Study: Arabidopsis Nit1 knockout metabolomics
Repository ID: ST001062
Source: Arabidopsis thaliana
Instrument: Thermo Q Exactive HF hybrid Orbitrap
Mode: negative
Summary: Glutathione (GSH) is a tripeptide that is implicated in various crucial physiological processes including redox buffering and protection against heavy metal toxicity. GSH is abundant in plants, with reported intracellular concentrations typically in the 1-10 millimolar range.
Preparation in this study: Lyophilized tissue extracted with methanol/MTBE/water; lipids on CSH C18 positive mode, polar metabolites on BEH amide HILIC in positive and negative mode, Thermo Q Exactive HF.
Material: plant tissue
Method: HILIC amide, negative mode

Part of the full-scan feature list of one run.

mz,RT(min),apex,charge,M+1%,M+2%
282.902,2.12,4.4e5,-,-,-
239.092,2.12,2.9e5,-,-,-
61.397,2.15,8.5e5,-,-,-
446.167,2.15,5.5e5,-,-,-
446.131,2.15,3.5e5,-,-,-
306.010,2.15,3.2e5,-,-,-
579.148,2.15,2.5e5,-,-,-
61.996,2.16,4.1e6,-,-,-
147.029,2.16,2.4e6,-,-,-
430.172,2.16,1.4e6,1,25,-
62.587,2.16,7.4e5,-,-,-
398.109,2.17,2.8e5,-,-,-
431.192,2.18,2.3e6,-,-,-
112.045,2.18,7.7e5,-,-,-
112.048,2.18,4.4e5,-,-,-
164.937,2.20,3.6e5,-,-,-
346.078,2.21,4.1e6,1,13,-
89.023,2.21,5.2e5,-,-,-
329.088,2.21,4.4e5,-,-,-
163.881,2.22,3.5e5,-,-,-
186.905,2.23,4.1e6,-,-,-
159.886,2.23,2.6e6,-,-,-
188.903,2.23,1.7e6,-,-,-
161.884,2.23,1.6e6,-,-,-
587.247,2.24,3.5e5,-,-,-
359.078,2.24,7.2e5,-,-,-
84.008,2.29,7.1e5,-,-,-
254.015,2.29,7.0e5,-,-,-
193.910,2.29,3.0e5,-,-,-
420.152,2.30,2.8e6,1,18,-
174.040,2.30,2.2e6,-,-,-
448.110,2.30,1.9e6,1,21,-
241.911,2.30,1.3e6,-,-,-
237.036,2.30,1.3e6,-,-,-
87.008,2.30,1.1e6,-,-,-
265.912,2.30,1.0e6,-,-,-
326.109,2.30,8.1e5,-,-,-
410.167,2.30,6.4e5,-,-,-
175.024,2.30,5.6e5,-,-,-
282.902,2.30,5.6e5,-,-,-
191.019,2.30,5.0e5,-,-,-
200.020,2.30,3.9e5,-,-,-
269.907,2.30,1.1e6,-,-,-
446.167,2.30,1.1e6,-,-,-
213.916,2.30,7.5e5,-,-,-
480.136,2.30,5.9e5,-,-,-
303.887,2.30,4.8e5,-,-,-
116.927,2.30,4.8e5,-,-,-
396.105,2.36,3.5e6,1,23,-
61.396,2.36,9.9e5,-,-,-
250.892,2.37,4.9e5,-,-,-
304.079,2.37,3.3e6,1,7,-
159.918,2.38,4.8e5,-,-,-
293.167,2.39,8.1e5,-,-,-
420.151,2.39,7.1e5,-,-,-
446.167,2.40,7.6e5,-,-,-
424.137,2.41,5.9e5,-,-,-
115.920,2.46,5.3e5,-,-,-
263.016,2.47,1.8e6,-,-,-
265.912,2.47,1.4e6,-,-,-
481.140,2.47,1.2e6,-,-,-
182.045,2.47,1.1e6,-,-,-
286.897,2.47,9.2e5,-,-,-
282.902,2.47,6.1e5,-,-,-
162.913,2.47,6.1e5,-,-,-
144.922,2.47,4.4e5,-,-,-
254.015,2.48,5.8e5,-,-,-
61.396,2.50,1.1e6,-,-,-
103.919,2.50,9.8e5,-,-,-
175.024,2.50,6.7e5,-,-,-
159.918,2.50,3.8e5,-,-,-
433.191,2.50,2.8e5,-,-,-
359.078,2.53,4.6e5,-,-,-
304.050,2.53,4.3e5,-,-,-
60.474,2.54,2.9e5,-,-,-
346.078,2.56,1.9e6,-,-,-
213.916,2.56,1.2e6,-,-,-
247.893,2.56,5.6e5,-,-,-
197.906,2.56,5.2e5,-,-,-
415.100,2.58,9.0e5,-,-,-
426.073,2.58,5.0e5,-,-,-
124.983,2.59,1.9e6,-,-,-
62.388,2.59,2.6e5,-,-,-
420.152,2.60,1.0e6,-,-,-
116.927,2.60,7.0e5,-,-,-
336.058,2.62,5.1e5,-,-,-
195.052,2.62,1.4e6,-,-,-
303.887,2.62,9.9e5,-,-,-
432.188,2.63,1.7e6,-,-,-
62.588,2.64,1.7e6,-,-,-
144.922,2.65,2.6e5,-,-,-
241.911,2.66,2.5e6,-,-,-
242.899,2.66,6.0e5,-,-,-
61.579,2.70,5.3e5,-,-,-
62.399,2.70,5.1e5,-,-,-
116.927,2.72,3.0e5,-,-,-
131.034,2.72,2.9e5,-,-,-
200.020,2.73,5.3e5,-,-,-
362.073,2.74,1.4e6,-,-,-
396.105,2.74,1.1e6,-,-,-
